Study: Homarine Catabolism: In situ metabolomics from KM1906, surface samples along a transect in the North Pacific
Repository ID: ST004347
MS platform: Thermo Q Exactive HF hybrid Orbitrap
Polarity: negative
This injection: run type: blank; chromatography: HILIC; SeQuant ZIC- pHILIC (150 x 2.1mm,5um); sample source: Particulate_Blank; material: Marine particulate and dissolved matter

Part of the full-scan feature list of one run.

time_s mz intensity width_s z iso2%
713 71.013 6.9e4 18 - -
713 61.036 6.9e4 7 - -
714 191.056 5.4e4 8 - -
715 192.951 1.2e5 23 - -
716 238.949 6.4e4 14 - -
716 93.020 6.2e4 5 - -
716 212.938 9.9e4 6 - -
716 136.978 5.8e4 9 - -
718 212.017 9.3e4 11 - -
718 108.019 8.1e4 6 - -
718 173.977 6.8e4 20 - -
718 123.939 4.1e4 9 - -
719 92.049 2.1e5 230 - -
719 72.992 6.6e4 11 - -
721 212.240 1.1e5 16 - -
721 272.925 7.3e4 34 - -
722 168.948 5.5e4 8 - -
723 212.132 1.1e5 18 - -
723 148.112 9.6e4 38 - -
724 283.630 5.7e4 41 - -
724 187.097 5.6e4 20 - -
726 78.966 1.8e5 31 - -
726 180.958 9.3e4 42 - -
726 135.970 8.2e4 18 - -
726 112.998 5.9e4 17 - -
726 270.929 5.1e4 7 - -
726 212.937 6.7e4 9 - -
729 212.240 1.1e5 29 - -
729 138.066 7.7e4 16 - -
729 107.024 7.0e4 16 - -
729 186.078 6.9e4 14 - -
729 215.083 5.1e4 11 - -
730 102.988 6.6e4 17 - -
730 98.966 3.5e4 7 - -
731 137.035 6.2e4 25 - -
731 162.067 5.1e4 5 - -
731 143.070 4.2e4 10 - -
733 82.040 1.8e5 7 - -
733 108.019 1.2e5 5 - -
733 122.035 1.2e5 16 - -
733 175.062 1.0e5 11 - -
733 110.035 1.0e5 7 - -
733 124.051 8.5e4 22 - -
734 211.912 3.0e5 11 - -
734 212.235 2.0e5 8 - -
734 95.028 6.0e4 28 - -
734 172.007 5.2e4 8 - -
734 293.176 4.6e4 5 - -
735 94.931 7.9e4 39 - -
735 87.008 6.4e4 20 - -
736 189.078 7.4e4 8 - -
736 95.983 5.7e4 5 - -
736 146.024 5.6e4 21 - -
736 61.017 3.2e5 6 - -
736 313.931 4.8e4 6 - -
737 222.929 5.8e4 8 - -
737 74.024 5.4e4 5 - -
737 238.949 5.2e4 9 - -
738 102.027 8.1e4 15 - -
738 135.970 7.7e4 43 - -
738 188.954 6.2e4 23 - -
740 120.037 7.0e4 17 - -
740 212.937 5.9e4 23 - -
741 147.029 2.1e5 16 - -
741 61.027 5.3e4 9 - -
742 207.953 8.0e4 37 - -
742 114.019 6.9e4 11 - -
743 114.934 6.1e4 18 - -
743 129.018 5.9e4 17 - -
744 61.017 2.7e5 15 - -
744 183.945 6.0e4 6 - -
745 171.015 8.6e4 14 - -
745 374.115 6.1e4 7 - -
746 193.973 6.5e4 15 - -
746 355.154 1.1e5 12 - -
746 157.997 6.4e4 17 - -
746 391.097 5.8e4 10 - -
746 63.961 5.4e4 47 - -
746 93.017 4.7e4 9 - -
747 219.175 4.5e4 7 - -
747 123.048 4.3e4 5 - -
748 142.962 7.5e4 25 - -
748 101.023 7.4e4 73 - -
749 375.131 7.2e4 12 - -
749 71.013 6.6e4 13 - -
749 377.117 4.8e4 7 - -
749 172.007 4.2e4 5 - -
750 375.119 3.1e5 14 - -
750 212.133 8.2e4 9 - -
750 433.109 7.7e4 10 - -
750 206.163 5.4e4 13 - -
750 351.143 5.2e4 6 - -
750 196.903 4.9e4 10 - -
750 123.945 3.2e4 7 - -
751 473.283 4.2e4 9 - -
752 118.040 1.8e5 7 - -
752 131.035 1.8e5 9 - -
752 171.067 1.7e5 9 - -
752 162.067 1.2e5 6 - -
752 189.078 8.0e4 16 - -
752 160.051 7.4e4 4 - -
752 144.056 7.2e4 5 - -
753 120.056 2.0e5 13 - -
753 157.051 1.6e5 9 - -
753 90.009 1.3e5 8 - -
754 145.051 2.8e5 6 - -
754 130.040 2.3e5 5 - -
754 93.008 9.8e4 19 - -
754 107.024 8.1e4 16 - -
754 198.078 7.9e4 7 - -
754 147.067 7.8e4 15 - -
754 72.992 6.2e4 10 - -
754 187.062 5.6e4 8 - -
755 105.045 1.6e5 13 - -
755 122.035 1.1e5 21 - -
755 159.067 1.1e5 19 - -
755 124.051 7.2e4 15 - -
755 293.176 4.3e4 6 - -
755 94.029 3.8e4 15 - -
755 97.040 5.5e4 10 - -
756 61.001 1.5e5 21 - -
756 212.018 8.7e4 19 - -
757 227.202 6.6e4 5 - -
759 211.912 2.8e5 8 - -
759 100.985 2.2e5 145 - -
759 310.902 4.3e4 5 - -
760 142.962 5.8e4 14 - -
760 95.028 4.7e4 6 - -
761 65.013 1.7e5 14 - -
761 150.066 1.3e5 19 - -
761 110.035 7.9e4 14 - -
761 199.007 6.7e4 13 - -
762 141.965 6.3e4 27 - -
762 172.007 6.1e4 19 - -
762 146.024 5.5e4 14 - -
762 181.014 5.2e4 6 - -
763 235.953 6.8e4 17 - -
763 136.979 4.4e4 6 - -
764 193.973 5.3e4 8 - -
765 192.911 6.7e4 9 - -
765 196.447 5.5e4 7 - -
765 114.935 5.0e4 9 - -
765 78.966 1.6e5 80 - -
765 227.017 1.1e5 15 - -
766 188.954 6.4e4 21 - -
767 235.122 6.3e4 35 - -
770 71.013 6.1e4 11 - -
770 82.005 5.7e4 7 - -
770 105.935 5.4e4 14 - -
771 92.024 2.0e5 9 - -
771 82.029 1.9e5 7 - -
771 149.962 1.2e5 65 - -
772 172.976 2.1e5 134 - -
772 198.956 1.3e5 13 - -
772 212.132 8.2e4 16 - -
772 214.934 6.2e4 37 - -
773 227.058 8.7e4 64 - -
773 173.977 6.6e4 16 - -
773 72.992 4.2e4 7 - -
774 123.901 1.1e5 84 - -
774 208.934 8.5e4 12 - -
775 115.003 8.1e4 56 - -
775 61.036 6.1e4 13 - -
775 174.940 1.6e5 122 - -
775 293.176 5.7e4 11 - -
776 212.240 8.5e4 14 - -
776 258.944 6.3e4 22 - -
777 188.954 5.9e4 14 - -
778 230.967 6.1e4 9 - -
778 235.121 5.5e4 5 - -
778 137.035 4.9e4 5 - -
778 94.997 2.8e4 7 - -
779 150.959 1.4e5 25 - -
779 134.071 5.6e4 6 - -
779 137.940 5.4e4 9 - -
779 258.921 4.3e4 15 - -
780 94.029 5.6e4 6 - -
781 152.986 1.0e5 20 - -
781 227.016 8.6e4 8 - -
782 125.035 5.6e4 5 - -
783 174.974 7.2e4 88 - -
783 190.918 6.8e4 51 - -
784 111.019 4.6e4 12 - -
785 66.009 1.0e5 9 - -
785 235.953 5.2e4 6 - -
785 256.947 1.3e5 83 - -
785 215.083 4.0e4 7 - -
786 121.043 5.2e4 5 - -
786 114.935 5.2e4 10 - -
787 133.013 1.4e5 41 - -
787 114.019 6.3e4 15 - -
787 61.027 4.8e4 24 - -
788 74.024 5.6e4 7 - -
790 189.078 9.5e4 17 - -
790 212.132 8.8e4 23 - -
790 124.051 8.6e4 19 - -
790 177.078 8.1e4 16 - -
790 117.018 8.0e4 11 - -
791 227.019 1.0e5 24 - -
791 114.935 5.1e4 6 - -
